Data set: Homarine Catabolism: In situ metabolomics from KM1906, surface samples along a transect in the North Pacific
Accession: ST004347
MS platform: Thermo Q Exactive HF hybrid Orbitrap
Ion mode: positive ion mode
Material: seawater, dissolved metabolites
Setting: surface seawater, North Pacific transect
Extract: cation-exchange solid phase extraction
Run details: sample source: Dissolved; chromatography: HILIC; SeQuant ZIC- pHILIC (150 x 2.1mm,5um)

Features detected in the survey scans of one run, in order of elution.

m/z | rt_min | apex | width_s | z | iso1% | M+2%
371.327 | 3.91 | 1.8e4 | 12 | - | - | -
144.081 | 3.91 | 1.7e4 | 31 | - | - | -
208.935 | 3.93 | 2.2e4 | 33 | - | - | -
127.112 | 3.93 | 1.7e4 | 7 | - | - | -
202.217 | 3.93 | 1.6e4 | 28 | - | - | -
125.037 | 3.94 | 3.3e4 | 19 | - | - | -
171.102 | 3.94 | 1.9e4 | 34 | - | - | -
68.050 | 3.94 | 1.9e4 | 89 | - | - | -
273.254 | 3.94 | 1.7e4 | 73 | - | - | -
493.328 | 3.96 | 2.2e4 | 55 | - | - | -
246.243 | 3.96 | 2.1e4 | 55 | - | - | -
356.280 | 3.96 | 1.8e4 | 41 | - | - | -
288.113 | 3.96 | 1.6e4 | 20 | - | - | -
141.066 | 3.97 | 2.8e4 | 34 | - | - | -
374.020 | 3.97 | 1.7e4 | 20 | - | - | -
146.081 | 3.99 | 5.2e4 | 88 | - | - | -
109.076 | 3.99 | 2.6e4 | 53 | - | - | -
181.015 | 3.99 | 1.9e4 | 19 | - | - | -
251.985 | 3.99 | 1.9e4 | 61 | - | - | -
104.107 | 3.99 | 1.7e4 | 18 | - | - | -
338.056 | 4.00 | 3.8e4 | 18 | - | - | -
191.045 | 4.00 | 2.3e4 | 58 | - | - | -
137.107 | 4.00 | 2.1e4 | 142 | - | - | -
183.149 | 4.00 | 2.1e4 | 63 | - | - | -
139.112 | 4.00 | 2.0e4 | 45 | - | - | -
151.050 | 4.00 | 1.8e4 | 18 | - | - | -
366.373 | 4.00 | 1.6e4 | 39 | - | - | -
394.353 | 4.00 | 1.6e4 | 20 | - | - | -
278.212 | 4.00 | 1.6e4 | 8 | - | - | -
533.280 | 4.00 | 1.6e4 | 9 | - | - | -
214.050 | 4.02 | 2.4e4 | 16 | - | - | -
155.082 | 4.02 | 2.0e4 | 45 | - | - | -
89.080 | 4.04 | 8.2e4 | 14 | - | - | -
82.053 | 4.04 | 4.1e4 | 284 | - | - | -
164.107 | 4.04 | 1.8e4 | 10 | - | - | -
113.071 | 4.04 | 1.6e4 | 27 | - | - | -
162.055 | 4.05 | 4.7e4 | 28 | - | - | -
115.087 | 4.05 | 2.5e4 | 62 | - | - | -
399.891 | 4.05 | 1.7e4 | 21 | - | - | -
302.305 | 4.05 | 1.5e4 | 12 | - | - | -
81.045 | 4.07 | 9.2e4 | 591 | - | - | -
119.061 | 4.07 | 2.8e4 | 34 | - | - | -
192.123 | 4.07 | 1.6e4 | 22 | - | - | -
240.171 | 4.07 | 1.6e4 | 8 | - | - | -
401.887 | 4.07 | 1.5e4 | 19 | - | - | -
117.103 | 4.08 | 2.5e4 | 11 | - | - | -
316.285 | 4.08 | 1.7e4 | 35 | - | - | -
383.114 | 4.10 | 2.1e4 | 21 | - | - | -
89.060 | 4.10 | 1.8e4 | 46 | - | - | -
264.160 | 4.10 | 1.8e4 | 16 | - | - | -
160.023 | 4.10 | 1.5e4 | 27 | - | - | -
125.090 | 4.13 | 4.8e4 | 330 | - | - | -
143.107 | 4.13 | 1.9e4 | 21 | - | - | -
382.877 | 4.13 | 1.7e4 | 75 | - | - | -
126.055 | 4.14 | 3.2e4 | 14 | - | - | -
160.133 | 4.14 | 2.2e4 | 19 | - | - | -
334.311 | 4.14 | 1.8e4 | 29 | - | - | -
297.042 | 4.14 | 1.7e4 | 14 | - | - | -
125.096 | 4.14 | 1.6e4 | 35 | - | - | -
227.322 | 4.16 | 1.8e4 | 20 | - | - | -
447.347 | 4.16 | 1.6e4 | 13 | - | - | -
178.123 | 4.17 | 2.2e4 | 91 | - | - | -
172.133 | 4.17 | 1.7e4 | 12 | - | - | -
165.139 | 4.17 | 1.5e4 | 15 | - | - | -
209.102 | 4.19 | 1.6e4 | 21 | - | - | -
212.033 | 4.21 | 2.0e4 | 60 | - | - | -
709.515 | 4.21 | 1.8e4 | 15 | - | - | -
275.277 | 4.21 | 1.6e4 | 9 | - | - | -
192.138 | 4.21 | 1.6e4 | 20 | - | - | -
183.102 | 4.25 | 1.9e4 | 77 | - | - | -
141.091 | 4.25 | 1.6e4 | 8 | - | - | -
284.295 | 4.25 | 1.6e4 | 49 | - | - | -
140.034 | 4.27 | 9.3e4 | 31 | - | - | -
94.029 | 4.27 | 1.6e4 | 15 | - | - | -
112.051 | 4.28 | 3.7e4 | 38 | - | - | -
113.035 | 4.30 | 1.6e4 | 16 | - | - | -
200.968 | 4.31 | 1.6e4 | 8 | - | - | -
399.395 | 4.31 | 1.5e4 | 21 | - | - | -
170.045 | 4.33 | 3.3e4 | 22 | - | - | -
154.050 | 4.33 | 3.1e4 | 31 | - | - | -
322.910 | 4.33 | 1.9e4 | 70 | - | - | -
234.134 | 4.35 | 2.0e4 | 31 | - | - | -
196.091 | 4.36 | 2.4e4 | 37 | - | - | -
185.154 | 4.36 | 2.1e4 | 11 | - | - | -
200.071 | 4.38 | 3.8e4 | 37 | - | - | -
218.073 | 4.41 | 2.6e4 | 45 | - | - | -
172.133 | 4.42 | 1.6e4 | 9 | - | - | -
150.085 | 4.44 | 2.1e4 | 32 | - | - | -
109.065 | 4.44 | 1.7e4 | 12 | - | - | -
183.169 | 4.44 | 1.6e4 | 15 | - | - | -
182.081 | 4.44 | 1.6e4 | 16 | - | - | -
330.264 | 4.44 | 1.6e4 | 6 | - | - | -
405.135 | 4.46 | 4.7e4 | 34 | - | - | -
105.034 | 4.46 | 2.0e4 | 61 | - | - | -
143.054 | 4.46 | 2.0e4 | 25 | - | - | -
218.936 | 4.46 | 1.9e4 | 84 | - | - | -
278.202 | 4.47 | 1.9e4 | 7 | - | - | -
356.881 | 4.47 | 1.9e4 | 22 | - | - | -
168.946 | 4.47 | 1.7e4 | 36 | - | - | -
150.055 | 4.49 | 4.6e4 | 29 | - | - | -
235.108 | 4.49 | 2.4e4 | 41 | - | - | -
318.300 | 4.49 | 1.8e4 | 45 | - | - | -
120.056 | 4.49 | 1.8e4 | 44 | - | - | -
215.045 | 4.49 | 1.6e4 | 50 | - | - | -
416.374 | 4.49 | 1.5e4 | 52 | - | - | -
141.139 | 4.50 | 7.0e4 | 209 | - | - | -
112.040 | 4.50 | 3.0e4 | 38 | - | - | -
399.891 | 4.50 | 1.8e4 | 27 | - | - | -
172.039 | 4.52 | 7.1e4 | 39 | - | - | -
140.071 | 4.52 | 4.1e4 | 27 | - | - | -
84.058 | 4.52 | 3.1e4 | 81 | - | - | -
71.069 | 4.52 | 2.0e4 | 93 | - | - | -
269.958 | 4.52 | 2.0e4 | 15 | - | - | -
278.903 | 4.53 | 2.9e4 | 50 | - | - | -
135.055 | 4.53 | 2.2e4 | 37 | - | - | -
267.961 | 4.53 | 2.0e4 | 23 | - | - | -
121.040 | 4.53 | 2.0e4 | 34 | - | - | -
227.324 | 4.53 | 1.9e4 | 17 | - | - | -
68.050 | 4.53 | 1.8e4 | 50 | - | - | -
304.176 | 4.56 | 2.1e4 | 34 | - | - | -
339.088 | 4.56 | 2.0e4 | 36 | - | - | -
209.013 | 4.56 | 1.9e4 | 127 | - | - | -
239.128 | 4.56 | 1.5e4 | 20 | - | - | -
102.067 | 4.56 | 1.5e4 | 7 | - | - | -
164.054 | 4.58 | 3.4e4 | 34 | - | - | -
156.991 | 4.58 | 1.9e4 | 35 | - | - | -
153.066 | 4.58 | 1.7e4 | 36 | - | - | -
186.066 | 4.59 | 4.3e4 | 29 | - | - | -
246.134 | 4.59 | 2.5e4 | 31 | - | - | -
104.107 | 4.59 | 2.0e4 | 57 | - | - | -
136.076 | 4.59 | 1.9e4 | 36 | - | - | -
432.239 | 4.59 | 1.6e4 | 52 | - | - | -
144.081 | 4.59 | 1.6e4 | 18 | - | - | -
227.212 | 4.59 | 1.5e4 | 21 | - | - | -
227.319 | 4.63 | 2.1e4 | 16 | - | - | -
89.060 | 4.63 | 2.0e4 | 34 | - | - | -
208.181 | 4.64 | 1.7e4 | 7 | - | - | -
126.128 | 4.64 | 1.6e4 | 16 | - | - | -
113.060 | 4.66 | 1.8e4 | 21 | - | - | -
273.089 | 4.67 | 8.3e4 | 35 | - | - | -
102.128 | 4.67 | 6.2e4 | 58 | - | - | -
198.128 | 4.67 | 2.4e4 | 42 | - | - | -
186.008 | 4.67 | 2.0e4 | 27 | - | - | -
401.887 | 4.67 | 2.0e4 | 30 | - | - | -
268.155 | 4.67 | 1.9e4 | 6 | - | - | -
134.118 | 4.67 | 1.6e4 | 10 | - | - | -
140.011 | 4.67 | 1.6e4 | 38 | - | - | -
164.107 | 4.67 | 1.5e4 | 6 | - | - | -
75.094 | 4.67 | 1.5e4 | 26 | - | - | -
227.201 | 4.69 | 2.2e4 | 88 | - | - | -
227.322 | 4.69 | 2.0e4 | 17 | - | - | -
157.097 | 4.69 | 1.9e4 | 16 | - | - | -
437.346 | 4.69 | 1.8e4 | 20 | - | - | -
105.070 | 4.69 | 1.8e4 | 19 | - | - | -
139.112 | 4.70 | 1.7e4 | 21 | - | - | -
97.051 | 4.72 | 2.3e4 | 17 | - | - | -
482.405 | 4.72 | 1.5e4 | 16 | - | - | -
193.095 | 4.73 | 2.0e4 | 25 | - | - | -
165.139 | 4.73 | 1.8e4 | 37 | - | - | -
168.066 | 4.73 | 1.6e4 | 44 | - | - | -
230.085 | 4.73 | 1.6e4 | 31 | - | - | -
200.128 | 4.75 | 3.5e4 | 65 | - | - | -
147.081 | 4.75 | 2.1e4 | 27 | - | - | -
71.050 | 4.75 | 1.8e4 | 9 | - | - | -
460.270 | 4.75 | 1.8e4 | 10 | - | - | -
139.075 | 4.75 | 1.5e4 | 28 | - | - | -
98.049 | 4.76 | 2.6e4 | 27 | - | - | -
259.169 | 4.76 | 1.5e4 | 25 | - | - | -
342.107 | 4.78 | 4.9e4 | 141 | - | - | -
145.040 | 4.78 | 2.1e4 | 31 | - | - | -
185.117 | 4.78 | 1.8e4 | 12 | - | - | -
153.077 | 4.78 | 1.6e4 | 17 | - | - | -
136.112 | 4.78 | 1.6e4 | 51 | - | - | -
181.015 | 4.78 | 1.6e4 | 49 | - | - | -
227.212 | 4.78 | 1.6e4 | 15 | - | - | -
225.135 | 4.80 | 2.5e4 | 45 | - | - | -
316.189 | 4.80 | 1.7e4 | 17 | - | - | -
160.133 | 4.83 | 1.6e4 | 26 | - | - | -
396.916 | 4.84 | 3.4e4 | 17 | - | - | -
332.186 | 4.86 | 2.8e4 | 105 | - | - | -
273.976 | 4.86 | 2.6e4 | 34 | - | - | -
340.348 | 4.86 | 2.1e4 | 107 | - | - | -
153.127 | 4.86 | 1.7e4 | 24 | - | - | -
284.295 | 4.86 | 1.6e4 | 8 | - | - | -
192.123 | 4.86 | 1.6e4 | 5 | - | - | -
97.042 | 4.87 | 4.8e4 | 27 | - | - | -
172.133 | 4.87 | 1.5e4 | 8 | - | - | -
203.045 | 4.89 | 3.6e4 | 38 | - | - | -
189.149 | 4.89 | 1.8e4 | 26 | - | - | -
394.353 | 4.89 | 1.8e4 | 16 | - | - | -
65.027 | 4.89 | 1.7e4 | 18 | - | - | -
167.082 | 4.90 | 1.7e4 | 9 | - | - | -
97.051 | 4.92 | 2.8e4 | 11 | - | - | -
84.057 | 4.92 | 2.3e4 | 34 | - | - | -
366.373 | 4.92 | 1.6e4 | 27 | - | - | -
136.062 | 4.93 | 9.7e4 | 31 | - | - | -
141.113 | 4.93 | 6.7e4 | 19 | - | - | -
106.066 | 4.93 | 2.2e4 | 12 | - | - | -
289.248 | 4.93 | 2.2e4 | 83 | - | - | -
709.516 | 4.93 | 2.0e4 | 26 | - | - | -
